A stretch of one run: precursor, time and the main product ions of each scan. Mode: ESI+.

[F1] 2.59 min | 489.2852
(87.0486, 41.2)
(107.0565, 33.0)
(133.0807, 66.5)
(146.0910, 41.2)
(171.0959, 16.5)
(177.1097, 100.0)
(189.1112, 33.5)
(190.1115, 40.7)
(212.1377, 26.3)
(224.0960, 43.8)
(253.1122, 37.1)
(283.1666, 34.5)
(311.1164, 16.5)
(313.2025, 21.1)
(315.8582, 31.4)
(331.1693, 60.8)
(339.2120, 32.0)
(346.1735, 37.6)
(378.8203, 47.9)
(379.0785, 21.1)
(388.8174, 16.5)
(388.8877, 46.4)
(401.2361, 28.9)
(424.9222, 26.3)
(428.8823, 42.3)
(429.1940, 37.1)
(445.2555, 25.3)
(451.9141, 59.8)
(452.8658, 25.3)
(454.8500, 34.5)
(455.7664, 25.8)
(464.8863, 28.9)
(479.9609, 72.7)
(481.7436, 30.9)
(486.4798, 37.6)
(487.2176, 26.3)

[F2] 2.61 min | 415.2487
(89.0584, 59.4)
(132.0655, 12.1)
(133.0861, 66.5)
(134.0905, 13.7)
(177.1112, 38.2)
(221.1379, 9.3)
(286.1696, 8.3)
(287.1545, 9.4)
(317.8474, 14.5)
(321.3835, 14.2)
(327.0039, 21.0)
(350.8719, 9.0)
(353.8881, 9.2)
(355.8729, 4.5)
(359.8486, 12.5)
(368.8954, 12.4)
(371.2246, 7.9)
(372.2261, 9.4)
(377.0930, 9.4)
(378.9158, 11.8)
(380.9177, 11.6)
(381.7131, 4.8)
(383.1569, 7.0)
(396.1272, 8.3)
(396.9903, 5.9)
(415.2545, 100.0)

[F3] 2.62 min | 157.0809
(106.9618, 5.8)
(135.9752, 5.2)
(157.0824, 100.0)

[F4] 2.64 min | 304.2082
(137.0528, 13.8)
(143.1054, 26.2)
(177.0936, 57.1)
(181.0529, 22.5)
(194.8791, 14.2)
(201.0047, 42.9)
(218.8938, 50.0)
(225.9083, 28.7)
(248.9359, 22.9)
(251.1977, 23.8)
(285.1140, 23.8)
(285.2843, 48.3)
(304.2111, 100.0)

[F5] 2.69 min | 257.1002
(89.0571, 40.9)
(110.0700, 37.2)
(138.0293, 100.0)
(147.0386, 37.2)
(158.9756, 42.8)
(159.0457, 60.0)
(160.0456, 50.2)
(202.9421, 46.5)
(205.0106, 49.3)
(206.0124, 30.2)
(219.2077, 29.8)
(226.0886, 28.4)
(226.9507, 55.3)
(235.0981, 49.3)
(239.1483, 91.6)
(240.1474, 40.5)
(251.0838, 37.7)
(255.2276, 32.6)

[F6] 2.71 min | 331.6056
(98.9747, 12.6)
(116.9885, 9.0)
(134.9958, 7.2)
(136.0684, 5.9)
(153.0593, 5.1)
(161.0109, 5.1)
(165.0514, 6.2)
(167.0717, 16.0)
(170.9964, 6.1)
(177.0049, 7.9)
(187.0754, 12.7)
(189.0927, 10.2)
(193.0808, 10.4)
(195.0150, 14.4)
(204.0817, 6.7)
(205.0808, 7.1)
(217.0576, 6.1)
(219.0996, 16.4)
(221.0785, 5.8)
(221.1165, 7.2)
(224.1216, 6.5)
(231.0996, 5.8)
(239.0795, 6.2)
(249.1101, 12.5)
(250.1109, 5.9)
(271.0524, 10.5)
(281.0878, 5.9)
(283.2211, 5.4)
(287.1302, 5.0)
(307.0902, 5.8)
(311.0915, 10.1)
(313.2174, 6.3)
(320.1010, 100.0)
(321.1055, 8.8)
(329.1053, 33.8)
(330.1026, 12.8)

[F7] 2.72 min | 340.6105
(98.9752, 10.0)
(148.9685, 5.7)
(152.9830, 7.4)
(155.0692, 6.4)
(158.9939, 8.4)
(161.1200, 6.5)
(167.0707, 29.1)
(177.0072, 9.0)
(177.0833, 7.9)
(181.0411, 9.3)
(186.9635, 7.0)
(187.0734, 10.1)
(195.0246, 8.5)
(196.0033, 6.7)
(199.0087, 9.0)
(204.0756, 10.0)
(217.0524, 7.8)
(218.0920, 8.8)
(219.1007, 8.3)
(229.0210, 7.2)
(234.0571, 9.3)
(239.0766, 13.6)
(249.1128, 21.4)
(271.0458, 16.0)
(283.0577, 6.8)
(293.1046, 6.1)
(303.0551, 6.7)
(310.6755, 6.6)
(311.0996, 13.7)
(320.1018, 100.0)
(320.2517, 6.0)
(321.1013, 10.3)
(322.8332, 8.4)
(325.7119, 9.2)
(329.1078, 50.0)
(330.1158, 7.3)

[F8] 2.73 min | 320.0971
(97.0285, 17.8)
(101.0587, 24.3)
(107.0488, 25.5)
(144.0855, 24.5)
(156.0392, 26.0)
(158.9956, 65.8)
(159.0804, 40.4)
(161.0901, 34.6)
(167.0681, 89.8)
(172.0412, 20.5)
(173.0567, 16.1)
(174.9689, 21.8)
(175.0834, 26.0)
(176.0044, 29.7)
(177.0069, 37.1)
(179.0706, 26.5)
(187.0841, 19.1)
(195.0259, 17.6)
(221.1147, 25.5)
(225.9500, 17.8)
(231.0956, 23.5)
(233.0754, 16.3)
(238.0532, 24.0)
(239.0844, 23.0)
(249.1120, 100.0)
(258.9917, 18.3)
(275.0565, 22.3)
(278.0457, 26.0)
(290.0938, 20.3)
(291.0269, 16.3)
(298.0908, 16.1)
(299.8931, 24.5)
(311.0758, 20.0)
(315.0936, 17.6)
(318.1770, 24.8)
(320.0964, 92.1)

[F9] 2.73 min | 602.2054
(249.0504, 4.7)
(249.1114, 100.0)
(250.1146, 15.2)
(251.1328, 5.3)
(267.1201, 45.3)
(268.1235, 10.1)
(334.1055, 5.6)
(378.0388, 4.3)
(397.1017, 4.1)
(403.1651, 4.4)
(408.0374, 4.2)
(429.3518, 5.1)
(438.8908, 4.5)
(440.6538, 4.5)
(477.1447, 5.3)
(495.1600, 10.0)
(576.6588, 4.8)
(599.3216, 46.1)
(600.3281, 24.0)

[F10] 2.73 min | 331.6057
(97.0286, 20.2)
(98.9751, 48.2)
(126.9670, 18.8)
(175.0658, 15.7)
(176.0968, 14.8)
(177.0053, 32.4)
(181.0484, 33.4)
(183.0508, 16.1)
(188.0768, 14.4)
(202.1152, 19.2)
(207.0578, 14.4)
(219.1014, 31.9)
(223.0861, 16.3)
(232.0219, 14.6)
(232.1001, 19.0)
(249.0898, 25.3)
(249.1077, 18.6)
(253.0320, 26.5)
(258.8918, 17.3)
(260.0353, 19.4)
(273.0304, 16.9)
(276.9167, 13.6)
(279.9140, 25.0)
(281.0505, 13.2)
(283.0443, 15.9)
(296.0871, 14.2)
(299.0586, 22.8)
(300.1829, 19.2)
(303.1511, 15.6)
(308.0637, 21.9)
(312.1045, 37.8)
(312.9046, 14.4)
(312.9300, 14.8)
(314.2238, 18.2)
(320.0995, 72.8)
(329.1054, 100.0)

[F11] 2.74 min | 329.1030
(134.9950, 24.5)
(144.1085, 17.3)
(157.0664, 26.3)
(159.0752, 26.7)
(172.0643, 36.1)
(176.0503, 40.4)
(182.0515, 24.9)
(191.0604, 32.5)
(194.1414, 18.1)
(201.0088, 24.2)
(205.0809, 23.8)
(217.0839, 32.5)
(219.0115, 31.8)
(224.2346, 6.5)
(249.0529, 32.9)
(249.0849, 14.4)
(249.1154, 66.8)
(252.0099, 20.6)
(266.0822, 40.1)
(272.0236, 24.5)
(277.1062, 27.8)
(292.8976, 26.7)
(294.9081, 17.7)
(295.1276, 17.3)
(297.0436, 21.7)
(297.0654, 20.6)
(306.9656, 21.3)
(311.0887, 23.8)
(311.1843, 40.1)
(320.1080, 100.0)
(326.0594, 19.9)
(327.2008, 28.9)
(329.1009, 31.1)

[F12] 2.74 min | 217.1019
(157.0796, 9.3)
(158.0688, 4.5)
(158.9690, 4.2)
(189.0918, 4.2)
(217.1053, 100.0)

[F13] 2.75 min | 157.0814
(124.9742, 5.6)
(125.0508, 7.2)
(133.9812, 5.5)
(157.0820, 100.0)

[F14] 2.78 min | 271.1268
(133.0824, 1.1)
(152.0586, 0.8)
(161.0639, 4.5)
(166.0881, 0.8)
(174.0718, 1.2)
(181.0350, 1.1)
(183.0777, 2.2)
(189.0431, 3.1)
(196.0827, 3.0)
(197.0898, 1.1)
(205.0919, 3.9)
(206.1055, 0.9)
(207.0535, 1.0)
(215.0632, 1.3)
(218.0962, 1.2)
(225.0558, 0.9)
(227.1036, 6.6)
(233.0664, 6.6)
(233.0959, 0.8)
(234.0670, 1.0)
(234.9546, 0.9)
(240.1098, 1.5)
(249.1156, 18.1)
(251.0771, 4.8)
(252.0793, 1.0)
(253.9591, 0.8)
(259.0851, 1.7)
(264.1350, 0.9)
(271.1280, 100.0)

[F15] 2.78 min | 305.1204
(119.0709, 15.2)
(158.9921, 23.0)
(168.0756, 24.0)
(169.1418, 20.9)
(171.1351, 11.6)
(181.0497, 5.2)
(190.0425, 20.0)
(206.0497, 15.7)
(207.0516, 15.7)
(211.0691, 30.9)
(214.0800, 21.6)
(225.1292, 12.1)
(225.9285, 14.3)
(233.0615, 15.9)
(236.0035, 6.7)
(251.0699, 36.1)
(259.0815, 14.3)
(260.9664, 10.9)
(261.1375, 13.5)
(267.2820, 14.0)
(267.8972, 12.6)
(275.1283, 15.2)
(277.0986, 45.1)
(282.1192, 100.0)
(283.1299, 22.8)
(286.0076, 17.6)
(292.9409, 14.3)
(296.0952, 26.6)
(303.1435, 11.2)

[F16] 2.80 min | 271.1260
(99.0839, 35.9)
(152.9836, 25.2)
(163.0231, 20.6)
(181.0496, 28.1)
(181.1667, 22.9)
(185.0978, 38.5)
(202.1035, 27.4)
(205.0891, 29.1)
(207.0431, 18.3)
(227.1000, 49.3)
(227.2434, 10.8)
(229.8478, 21.2)
(232.1044, 34.6)
(233.0605, 37.2)
(234.0658, 43.8)
(234.2728, 6.5)
(234.9522, 100.0)
(235.0620, 23.2)
(235.9655, 31.4)
(237.0559, 21.6)
(249.1154, 63.4)
(251.9151, 36.6)
(252.9592, 27.1)
(253.1595, 18.6)
(254.9101, 23.2)
(260.0901, 16.7)

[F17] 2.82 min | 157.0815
(102.9695, 2.6)
(121.9845, 2.7)
(123.0840, 2.0)
(133.9744, 2.2)
(134.9749, 2.8)
(138.9899, 1.6)
(139.9676, 2.1)
(142.9826, 2.7)
(143.9817, 2.2)
(145.9896, 1.1)
(157.0834, 100.0)

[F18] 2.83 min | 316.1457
(105.0334, 24.2)
(116.9851, 17.7)
(161.0650, 23.3)
(167.0653, 12.6)
(170.9924, 22.4)
(173.0749, 15.1)
(174.0684, 12.6)
(179.0549, 18.0)
(187.0685, 17.7)
(193.0358, 21.7)
(207.9804, 12.4)
(208.0576, 18.2)
(214.0121, 12.8)
(215.0594, 19.3)
(218.1032, 16.8)
(220.9442, 13.1)
(221.0651, 12.2)
(227.0815, 20.2)
(231.0974, 17.5)
(239.0730, 15.5)
(249.1096, 100.0)
(250.1189, 15.5)
(253.1022, 21.7)
(265.0724, 15.5)
(267.0692, 23.5)
(269.0280, 19.3)
(280.8760, 14.4)
(292.0252, 15.5)
(296.7659, 15.5)
(305.0968, 31.0)
(305.2423, 13.5)
(306.0960, 37.5)
(307.1049, 16.0)
(314.0469, 11.3)
(314.1008, 35.3)
(316.1503, 65.2)

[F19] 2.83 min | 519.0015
(133.0848, 31.7)
(157.0786, 20.4)
(177.1143, 19.8)
(181.0555, 23.2)
(233.1326, 24.6)
(249.1064, 19.5)
(255.1340, 15.6)
(256.9632, 17.8)
(259.9428, 20.7)
(261.0919, 12.5)
(266.1817, 29.2)
(267.0534, 23.8)
(275.0831, 19.5)
(322.9259, 10.5)
(323.0898, 20.1)
(334.1382, 34.3)
(364.0903, 30.6)
(371.0922, 17.0)
(382.9897, 23.5)
(392.2194, 15.0)
(405.8471, 13.6)
(413.9340, 20.7)
(429.4910, 21.5)
(451.9911, 28.3)
(453.0388, 26.3)
(453.9580, 16.4)
(476.3177, 12.5)
(489.4901, 32.6)
(498.5092, 34.3)
(498.9998, 15.3)
(502.5495, 16.1)
(503.2639, 15.3)
(507.4970, 100.0)
(508.0025, 65.1)
(516.4958, 40.8)
(517.2193, 30.6)

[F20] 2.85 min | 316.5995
(98.9851, 14.8)
(124.0496, 11.9)
(128.9838, 11.6)
(167.0717, 20.6)
(177.0237, 13.0)
(181.0464, 22.8)
(185.0506, 15.6)
(188.9997, 13.0)
(200.0432, 13.0)
(203.0730, 12.5)
(207.0946, 11.7)
(212.0453, 11.3)
(214.9225, 14.5)
(215.0626, 13.7)
(216.0810, 11.9)
(219.0963, 12.5)
(223.0605, 15.4)
(224.0697, 16.8)
(230.0696, 14.6)
(249.1101, 59.7)
(255.0470, 12.6)
(258.1300, 13.6)
(260.0779, 11.2)
(266.0851, 14.4)
(267.0508, 12.5)
(267.0790, 20.8)
(271.0426, 13.4)
(274.0170, 15.0)
(281.0833, 23.3)
(287.0805, 13.4)
(292.0280, 13.6)
(295.0548, 12.4)
(305.0957, 100.0)
(305.2118, 12.4)
(312.1028, 13.7)
(314.1005, 69.5)

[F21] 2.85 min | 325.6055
(116.9858, 6.1)
(163.0267, 6.0)
(167.0699, 8.6)
(173.0600, 5.0)
(176.0255, 5.6)
(188.0896, 5.6)
(189.0454, 6.1)
(201.0465, 7.3)
(204.0716, 6.4)
(207.0545, 14.6)
(208.0561, 7.4)
(209.0707, 5.8)
(219.0612, 5.0)
(219.0940, 5.2)
(221.1200, 6.1)
(228.0036, 5.0)
(231.1030, 9.5)
(232.0192, 5.7)
(233.0679, 13.8)
(249.1135, 13.4)
(250.1131, 7.9)
(251.0804, 10.5)
(264.7107, 7.9)
(277.1002, 13.8)
(280.0049, 5.5)
(283.0482, 5.1)
(290.0916, 8.5)
(293.0840, 5.5)
(296.0877, 7.0)
(297.1058, 7.4)
(304.1303, 100.0)
(305.0951, 55.5)
(305.1366, 5.9)
(309.1975, 5.2)
(314.0986, 19.8)
(323.0974, 8.1)

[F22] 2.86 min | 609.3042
(151.0403, 19.3)
(170.0737, 23.7)
(177.9839, 14.9)
(219.1005, 11.3)
(237.0806, 22.4)
(265.0707, 25.1)
(284.9549, 17.6)
(327.0863, 16.8)
(350.1421, 22.0)
(411.1161, 12.4)
(413.1789, 11.5)
(436.0781, 15.1)
(437.1736, 22.2)
(442.9182, 16.1)
(447.9758, 15.1)
(468.8167, 15.7)
(473.1793, 16.8)
(475.0513, 18.7)
(478.8327, 11.7)
(498.1669, 22.0)
(514.1551, 15.1)
(521.1066, 19.9)
(525.8921, 30.8)
(531.1409, 16.6)
(544.6840, 13.8)
(547.3266, 15.1)
(549.0039, 25.8)
(554.0433, 18.2)
(562.1729, 15.5)
(577.0763, 22.9)
(606.1025, 13.0)
(606.2285, 16.8)
(606.2635, 10.5)
(606.5858, 17.8)
(607.2377, 13.0)
(609.3078, 100.0)

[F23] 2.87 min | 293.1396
(101.0591, 2.5)
(119.0849, 6.3)
(125.0424, 4.2)
(133.0824, 4.9)
(144.0802, 3.6)
(152.0565, 3.6)
(158.0862, 3.2)
(183.0795, 5.8)
(187.0264, 3.1)
(187.0707, 3.5)
(189.0398, 4.7)
(196.0932, 2.9)
(205.0816, 2.6)
(207.0528, 4.3)
(209.0629, 2.6)
(218.0988, 2.4)
(229.1446, 3.1)
(233.0707, 4.2)
(242.0875, 3.7)
(248.0858, 3.2)
(249.1194, 8.8)
(251.0845, 6.8)
(252.9171, 2.7)
(259.0858, 2.7)
(270.9102, 2.8)
(271.1271, 18.0)
(272.1274, 4.5)
(277.1018, 10.9)
(277.2158, 4.9)
(278.0937, 3.3)
(279.1675, 2.5)
(285.1580, 4.2)
(291.1488, 3.5)
(293.1420, 100.0)

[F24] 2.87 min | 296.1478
(84.0866, 8.2)
(89.0582, 6.0)
(112.9901, 8.5)
(133.0857, 7.4)
(159.0621, 8.7)
(181.0473, 4.6)
(202.0847, 5.3)
(211.0499, 9.9)
(219.1042, 5.7)
(220.0919, 8.2)
(223.0406, 1.1)
(228.1186, 6.1)
(237.1221, 4.9)
(239.0650, 8.1)
(239.1506, 7.4)
(253.0778, 3.9)
(255.0690, 5.3)
(264.0295, 3.9)
(272.9897, 7.6)
(276.9195, 7.3)
(287.0212, 2.3)
(289.0040, 8.2)
(294.1455, 4.9)
(296.1495, 100.0)

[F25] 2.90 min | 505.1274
(162.0264, 14.1)
(181.0484, 22.7)
(191.0584, 22.3)
(205.0310, 10.2)
(213.1897, 14.1)
(223.1382, 17.3)
(233.0903, 18.2)
(245.1155, 14.8)
(246.0700, 25.0)
(263.8805, 25.0)
(286.1712, 15.0)
(289.0558, 12.5)
(290.8784, 25.5)
(313.1804, 13.0)
(342.1447, 10.2)
(360.3804, 18.0)
(386.1667, 20.2)
(392.8545, 15.7)
(410.8443, 6.1)
(416.1237, 18.2)
(443.1645, 100.0)
(444.1743, 15.2)
(453.2597, 14.1)
(453.9465, 13.2)
(453.9950, 16.1)
(456.5534, 19.3)
(460.8480, 11.1)
(461.1615, 24.3)
(466.7055, 6.1)
(466.9688, 14.6)
(470.3322, 17.3)
(474.4285, 20.2)
(484.3613, 15.5)
(487.1820, 12.3)
(503.1379, 15.7)
(505.1268, 50.2)

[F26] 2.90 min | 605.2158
(157.0869, 12.8)
(188.1335, 11.3)
(272.0616, 12.3)
(301.1250, 5.1)
(318.9901, 11.3)
(382.3943, 3.1)
(389.1118, 11.3)
(399.1036, 17.6)
(400.1144, 8.2)
(419.2420, 13.2)
(424.1417, 13.8)
(435.0491, 12.0)
(442.1634, 13.0)
(443.1664, 24.1)
(444.1658, 12.5)
(446.8780, 8.9)
(461.1841, 8.0)
(463.1973, 8.2)
(477.2473, 11.1)
(484.7909, 12.6)
(486.8515, 16.7)
(495.1519, 10.3)
(499.1493, 13.2)
(506.8109, 2.7)
(527.3021, 5.0)
(552.0071, 9.9)
(568.2825, 20.3)
(587.3121, 6.8)
(587.8386, 13.7)
(592.0001, 6.2)
(602.2519, 10.1)
(602.3090, 8.5)
(602.5562, 11.3)
(605.2106, 100.0)

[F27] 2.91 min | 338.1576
(89.0583, 17.5)
(101.0553, 15.4)
(119.0484, 13.5)
(121.0781, 11.1)
(143.1194, 13.5)
(152.1025, 18.0)
(181.0538, 10.9)
(195.0939, 12.4)
(203.1442, 13.7)
(233.8946, 4.7)
(237.0283, 33.3)
(241.0555, 9.8)
(241.9724, 13.9)
(261.1311, 6.8)
(265.0371, 14.7)
(276.9273, 14.5)
(277.0109, 10.9)
(290.0179, 10.0)
(290.1507, 13.3)
(303.8902, 13.0)
(309.7125, 4.5)
(310.9109, 10.9)
(312.3689, 17.3)
(316.0198, 9.2)
(319.2052, 14.1)
(321.8938, 10.9)
(332.9479, 14.1)
(336.1612, 16.0)
(338.1605, 100.0)

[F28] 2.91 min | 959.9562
(181.0387, 11.0)
(219.0109, 9.3)
(247.0518, 12.3)
(253.0747, 9.6)
(351.1753, 8.2)
(484.0098, 7.8)
(556.5110, 10.8)
(574.1223, 9.8)
(602.8391, 3.5)
(602.9200, 14.6)
(609.0208, 8.5)
(618.8413, 13.8)
(677.8218, 24.5)
(703.7085, 3.8)
(715.1528, 3.0)
(796.4271, 10.7)
(814.5154, 3.0)
(838.9286, 13.8)
(848.6225, 14.0)
(853.6209, 9.0)
(874.0305, 9.0)
(900.7585, 10.5)
(914.8107, 10.7)
(922.0023, 7.2)
(939.0168, 2.7)
(941.4999, 15.3)
(957.1920, 10.7)
(957.9827, 16.3)
(959.9554, 100.0)

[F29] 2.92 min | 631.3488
(133.0833, 6.7)
(210.0882, 4.0)
(225.0883, 10.3)
(248.0764, 5.6)
(261.1243, 5.5)
(393.9788, 8.0)
(437.1373, 5.4)
(438.8826, 7.9)
(445.2884, 7.5)
(451.3898, 7.6)
(481.2666, 7.0)
(490.8101, 9.5)
(500.4661, 6.6)
(501.1031, 11.5)
(519.0923, 5.1)
(541.1090, 4.5)
(550.8697, 4.5)
(567.1941, 4.8)
(573.2902, 5.8)
(591.4746, 7.8)
(598.6382, 9.2)
(611.1418, 6.9)
(613.1399, 7.0)
(613.1803, 5.0)
(613.3433, 8.4)
(623.0896, 7.5)
(629.1688, 4.9)
(629.2279, 6.4)
(629.3096, 100.0)
(629.4012, 11.1)

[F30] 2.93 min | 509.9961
(141.0690, 38.3)
(169.0856, 43.2)
(181.0446, 76.1)
(225.0209, 33.7)
(228.9715, 45.7)
(258.9643, 27.6)
(259.0691, 26.8)
(265.0807, 20.6)
(311.1189, 26.8)
(325.0879, 22.6)
(343.1020, 36.2)
(343.4051, 24.7)
(357.9352, 23.0)
(366.9703, 23.9)
(384.9996, 35.4)
(389.2422, 26.3)
(403.7896, 30.9)
(404.8307, 36.6)
(413.8760, 24.3)
(433.9448, 22.6)
(445.3660, 56.4)
(452.5096, 28.4)
(453.9438, 34.2)
(456.9537, 32.5)
(478.4213, 22.2)
(480.4800, 26.3)
(482.4599, 38.3)
(484.8781, 23.9)
(494.9756, 33.3)
(498.4886, 60.1)
(502.4406, 40.7)
(503.4373, 26.3)
(507.2722, 28.0)
(507.4940, 100.0)
(507.9601, 40.7)
(508.0077, 56.4)

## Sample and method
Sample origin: Homo sapiens
MS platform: maXis
Preparation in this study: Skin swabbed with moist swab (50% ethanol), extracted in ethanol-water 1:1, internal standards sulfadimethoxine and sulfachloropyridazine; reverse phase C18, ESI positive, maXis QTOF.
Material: facial skin swab
Clinical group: healthy
Extract: ethanol-water 1:1
Method: C18 reverse phase, ESI positive, maXis
Data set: Shiseido skin samples
